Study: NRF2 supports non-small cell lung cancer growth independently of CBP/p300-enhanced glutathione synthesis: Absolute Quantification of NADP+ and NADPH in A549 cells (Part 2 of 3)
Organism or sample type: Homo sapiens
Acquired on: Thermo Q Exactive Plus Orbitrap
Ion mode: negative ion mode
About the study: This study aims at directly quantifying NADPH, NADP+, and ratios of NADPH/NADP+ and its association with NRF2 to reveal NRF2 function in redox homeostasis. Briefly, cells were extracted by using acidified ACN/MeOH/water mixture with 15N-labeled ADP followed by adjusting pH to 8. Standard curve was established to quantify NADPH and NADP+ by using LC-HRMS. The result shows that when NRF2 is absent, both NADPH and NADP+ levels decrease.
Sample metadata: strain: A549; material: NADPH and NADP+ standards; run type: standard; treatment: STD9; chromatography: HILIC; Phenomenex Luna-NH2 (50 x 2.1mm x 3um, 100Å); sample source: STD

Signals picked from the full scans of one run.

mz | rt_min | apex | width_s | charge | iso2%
142.975 | 0.30 | 3.2e4 | 8 | - | -
223.014 | 0.30 | 3.2e4 | 3 | - | -
492.963 | 0.30 | 2.8e4 | 6 | - | -
76.970 | 0.30 | 3.4e5 | 6 | - | -
293.945 | 0.30 | 3.5e4 | 2 | - | -
140.981 | 0.30 | 2.9e4 | 4 | - | -
336.964 | 0.30 | 2.6e4 | 8 | - | -
518.950 | 0.30 | 2.6e4 | 3 | - | -
217.034 | 0.31 | 3.9e4 | 3 | - | -
172.110 | 0.31 | 4.7e4 | 9 | - | -
172.066 | 0.31 | 4.3e4 | 4 | - | -
203.030 | 0.32 | 3.2e4 | 6 | - | -
150.003 | 0.32 | 3.0e4 | 7 | - | -
85.030 | 0.32 | 2.8e4 | 3 | - | -
73.030 | 0.33 | 6.0e5 | 1 | - | -
172.105 | 0.33 | 6.8e4 | 4 | - | -
172.074 | 0.33 | 6.2e4 | 2 | - | -
216.980 | 0.33 | 5.8e4 | 3 | - | -
618.951 | 0.33 | 3.8e4 | 4 | - | -
298.156 | 0.33 | 3.1e4 | 3 | - | -
185.155 | 0.33 | 2.8e4 | 3 | - | -
172.081 | 0.34 | 4.7e5 | 5 | - | -
172.082 | 0.34 | 4.7e5 | 6 | - | -
200.110 | 0.34 | 3.7e4 | 2 | - | -
137.025 | 0.34 | 2.9e4 | 3 | - | -
211.065 | 0.34 | 3.4e4 | 5 | - | -
248.080 | 0.34 | 3.3e4 | 2 | - | -
132.996 | 0.34 | 3.0e4 | 5 | - | -
695.313 | 0.35 | 1.1e6 | 5 | 1 | 10
94.981 | 0.35 | 1.0e6 | 5 | - | -
681.297 | 0.35 | 7.2e4 | 6 | 1 | -
564.345 | 0.35 | 6.3e4 | 2 | - | -
462.116 | 0.35 | 5.6e4 | 6 | - | -
77.970 | 0.35 | 4.0e4 | 4 | - | -
213.150 | 0.35 | 3.5e4 | 9 | - | -
313.931 | 0.35 | 3.2e4 | 2 | - | -
73.030 | 0.35 | 5.8e5 | 3 | - | -
141.023 | 0.35 | 4.3e5 | 8 | - | -
242.176 | 0.35 | 9.8e4 | 7 | - | -
207.030 | 0.35 | 3.7e4 | 6 | - | -
172.096 | 0.36 | 4.2e5 | 6 | - | -
61.021 | 0.36 | 9.5e4 | 7 | - | -
157.054 | 0.36 | 7.9e4 | 4 | - | -
75.009 | 0.36 | 3.3e4 | 3 | - | -
141.012 | 0.36 | 5.1e5 | 7 | - | -
204.983 | 0.36 | 3.8e4 | 6 | - | -
609.927 | 0.36 | 2.9e4 | 2 | - | -
214.914 | 0.37 | 3.6e4 | 4 | - | -
141.012 | 0.38 | 5.8e5 | 7 | - | -
91.022 | 0.38 | 6.5e4 | 2 | - | -
525.344 | 0.38 | 3.9e4 | 2 | - | -
202.978 | 0.38 | 3.0e4 | 3 | - | -
141.013 | 0.38 | 5.6e5 | 2 | - | -
216.971 | 0.38 | 6.0e4 | 4 | - | -
533.156 | 0.38 | 5.6e4 | 4 | - | -
574.968 | 0.38 | 3.9e4 | 3 | - | -
565.967 | 0.38 | 3.4e4 | 3 | - | -
574.942 | 0.38 | 3.3e4 | 3 | - | -
461.116 | 0.39 | 1.4e5 | 5 | - | -
371.120 | 0.39 | 1.0e6 | 6 | 1 | 15
312.099 | 0.39 | 1.6e5 | 6 | - | -
441.018 | 0.39 | 5.6e4 | 2 | - | -
359.047 | 0.39 | 4.1e4 | 5 | - | -
157.994 | 0.39 | 4.0e4 | 10 | - | -
234.983 | 0.39 | 2.9e4 | 3 | - | -
141.023 | 0.40 | 4.7e5 | 3 | - | -
176.997 | 0.40 | 8.1e4 | 4 | - | -
217.023 | 0.40 | 7.7e4 | 9 | - | -
264.946 | 0.40 | 5.5e4 | 8 | - | -
463.114 | 0.40 | 4.4e4 | 5 | - | -
521.138 | 0.40 | 3.8e4 | 5 | - | -
216.934 | 0.40 | 3.1e4 | 3 | - | -
456.996 | 0.40 | 9.5e5 | 5 | 1 | -
375.996 | 0.40 | 4.3e5 | 5 | 1 | -
538.999 | 0.40 | 3.0e5 | 6 | 1 | -
442.980 | 0.40 | 1.7e5 | 6 | - | -
91.022 | 0.40 | 1.2e5 | 2 | - | -
524.983 | 0.40 | 6.6e4 | 4 | - | -
173.013 | 0.40 | 6.4e4 | 4 | - | -
494.302 | 0.40 | 6.2e4 | 9 | - | -
71.044 | 0.40 | 5.1e4 | 2 | - | -
165.056 | 0.40 | 4.8e4 | 9 | - | -
87.045 | 0.40 | 4.2e4 | 4 | - | -
217.072 | 0.40 | 3.9e4 | 5 | - | -
365.032 | 0.40 | 3.9e4 | 6 | - | -
286.104 | 0.40 | 3.7e4 | 3 | - | -
416.978 | 0.40 | 3.6e4 | 6 | - | -
482.973 | 0.40 | 3.6e4 | 3 | - | -
385.002 | 0.40 | 3.5e4 | 6 | - | -
492.963 | 0.40 | 2.9e4 | 1 | - | -
105.961 | 0.40 | 2.8e4 | 9 | - | -
313.079 | 0.41 | 1.3e6 | 4 | - | -
374.245 | 0.41 | 8.7e5 | 4 | 1 | 4
311.099 | 0.41 | 7.9e5 | 6 | - | -
297.047 | 0.41 | 6.9e5 | 4 | - | -
314.078 | 0.41 | 2.9e5 | 3 | - | -
434.266 | 0.41 | 2.8e5 | 4 | 1 | -
315.075 | 0.41 | 2.1e5 | 4 | - | -
359.015 | 0.41 | 2.0e5 | 5 | 1 | -
373.045 | 0.41 | 1.9e5 | 4 | 1 | 22
532.983 | 0.41 | 1.5e5 | 5 | - | -
433.297 | 0.41 | 9.2e4 | 4 | - | -
150.009 | 0.41 | 6.8e4 | 6 | - | -
217.034 | 0.41 | 6.8e4 | 6 | - | -
74.989 | 0.41 | 5.6e4 | 4 | - | -
485.312 | 0.41 | 5.1e4 | 7 | - | -
460.989 | 0.41 | 4.6e4 | 4 | - | -
210.008 | 0.41 | 4.3e4 | 4 | - | -
71.014 | 0.41 | 4.0e4 | 8 | - | -
122.033 | 0.41 | 2.9e4 | 2 | - | -
132.982 | 0.41 | 1.0e6 | 3 | - | -
205.160 | 0.41 | 1.6e5 | 5 | - | -
298.046 | 0.41 | 1.4e5 | 4 | - | -
74.990 | 0.41 | 7.6e4 | 2 | - | -
321.063 | 0.41 | 6.5e4 | 3 | - | -
250.145 | 0.41 | 5.5e4 | 5 | - | -
247.170 | 0.41 | 5.1e4 | 6 | - | -
209.013 | 0.41 | 4.4e4 | 5 | - | -
103.040 | 0.41 | 4.4e4 | 12 | - | -
191.035 | 0.41 | 3.0e4 | 5 | - | -
285.065 | 0.42 | 5.6e5 | 3 | 1 | 11
216.989 | 0.42 | 2.3e5 | 5 | - | -
299.025 | 0.42 | 2.1e5 | 5 | 1 | 15
301.077 | 0.42 | 1.7e5 | 3 | - | -
282.066 | 0.42 | 1.4e5 | 3 | - | -
614.985 | 0.42 | 1.0e5 | 6 | - | -
74.989 | 0.42 | 9.1e4 | 3 | - | -
221.049 | 0.42 | 9.0e4 | 4 | - | -
221.155 | 0.42 | 6.8e4 | 5 | - | -
161.046 | 0.42 | 6.3e4 | 5 | - | -
361.980 | 0.42 | 5.5e4 | 5 | - | -
203.030 | 0.42 | 4.7e4 | 7 | - | -
151.007 | 0.42 | 4.7e4 | 6 | - | -
437.241 | 0.42 | 4.5e4 | 4 | - | -
461.182 | 0.42 | 3.7e4 | 4 | - | -
135.971 | 0.42 | 1.2e6 | 8 | - | -
76.970 | 0.42 | 3.7e5 | 2 | - | -
300.080 | 0.42 | 2.2e5 | 4 | - | -
91.022 | 0.42 | 1.5e5 | 2 | - | -
301.060 | 0.42 | 7.8e4 | 4 | - | -
295.155 | 0.42 | 7.7e4 | 3 | - | -
243.036 | 0.42 | 7.5e4 | 4 | - | -
71.044 | 0.42 | 5.8e4 | 2 | - | -
302.234 | 0.42 | 5.4e4 | 3 | - | -
220.990 | 0.42 | 4.9e4 | 3 | - | -
420.250 | 0.42 | 3.7e4 | 2 | - | -
165.041 | 0.43 | 8.1e5 | 5 | - | -
73.030 | 0.43 | 5.7e5 | 3 | - | -
330.947 | 0.43 | 4.7e4 | 1 | - | -
226.061 | 0.43 | 4.6e4 | 3 | - | -
149.010 | 0.43 | 7.0e5 | 5 | - | -
445.200 | 0.43 | 1.8e5 | 4 | 1 | -
177.077 | 0.43 | 1.6e5 | 4 | - | -
445.187 | 0.43 | 1.3e5 | 3 | - | -
166.041 | 0.43 | 1.1e5 | 5 | - | -
217.027 | 0.43 | 7.2e4 | 5 | - | -
141.032 | 0.43 | 6.5e4 | 4 | - | -
315.058 | 0.43 | 5.9e4 | 3 | - | -
253.021 | 0.43 | 5.3e4 | 7 | - | -
216.976 | 0.43 | 4.5e4 | 10 | - | -
144.025 | 0.43 | 4.4e4 | 7 | - | -
261.186 | 0.43 | 4.0e4 | 3 | - | -
226.007 | 0.43 | 3.7e4 | 3 | - | -
310.956 | 0.43 | 3.1e4 | 4 | - | -
167.038 | 0.44 | 5.8e4 | 4 | - | -
421.155 | 0.44 | 4.7e4 | 3 | - | -
523.020 | 0.44 | 3.1e4 | 2 | - | -
227.041 | 0.44 | 1.3e5 | 5 | - | -
143.072 | 0.44 | 3.9e4 | 9 | - | -
527.322 | 0.44 | 2.9e4 | 3 | - | -
191.108 | 0.45 | 4.3e4 | 6 | - | -
243.187 | 0.45 | 3.1e4 | 7 | - | -
60.020 | 0.45 | 8.0e4 | 3 | - | -
310.902 | 0.45 | 5.7e4 | 3 | - | -
477.177 | 0.45 | 5.2e4 | 3 | - | -
446.190 | 0.45 | 4.7e4 | 2 | - | -
232.171 | 0.45 | 4.3e4 | 3 | - | -
112.041 | 0.45 | 3.1e4 | 4 | - | -
156.050 | 0.46 | 6.7e4 | 2 | - | -
156.063 | 0.46 | 6.1e4 | 3 | - | -
235.121 | 0.46 | 4.9e4 | 6 | - | -
336.898 | 0.46 | 4.2e4 | 9 | - | -
313.931 | 0.46 | 4.0e4 | 12 | - | -
149.061 | 0.46 | 3.4e4 | 3 | - | -
151.041 | 0.46 | 2.9e4 | 4 | - | -
207.030 | 0.46 | 2.8e4 | 9 | - | -
149.001 | 0.46 | 1.5e5 | 3 | - | -
202.126 | 0.46 | 8.4e4 | 8 | - | -
133.078 | 0.46 | 4.3e4 | 14 | - | -
352.929 | 0.46 | 4.1e4 | 6 | - | -
241.171 | 0.46 | 3.8e4 | 9 | - | -
397.108 | 0.46 | 3.6e4 | 3 | - | -
158.068 | 0.46 | 2.6e4 | 5 | - | -
240.151 | 0.47 | 6.7e4 | 8 | - | -
254.166 | 0.47 | 5.9e4 | 6 | - | -
177.092 | 0.47 | 4.2e4 | 2 | - | -
304.141 | 0.47 | 3.7e4 | 4 | - | -
95.025 | 0.47 | 2.7e4 | 3 | - | -
239.033 | 0.47 | 4.3e5 | 4 | 1 | -
233.155 | 0.47 | 2.6e5 | 3 | 1 | -
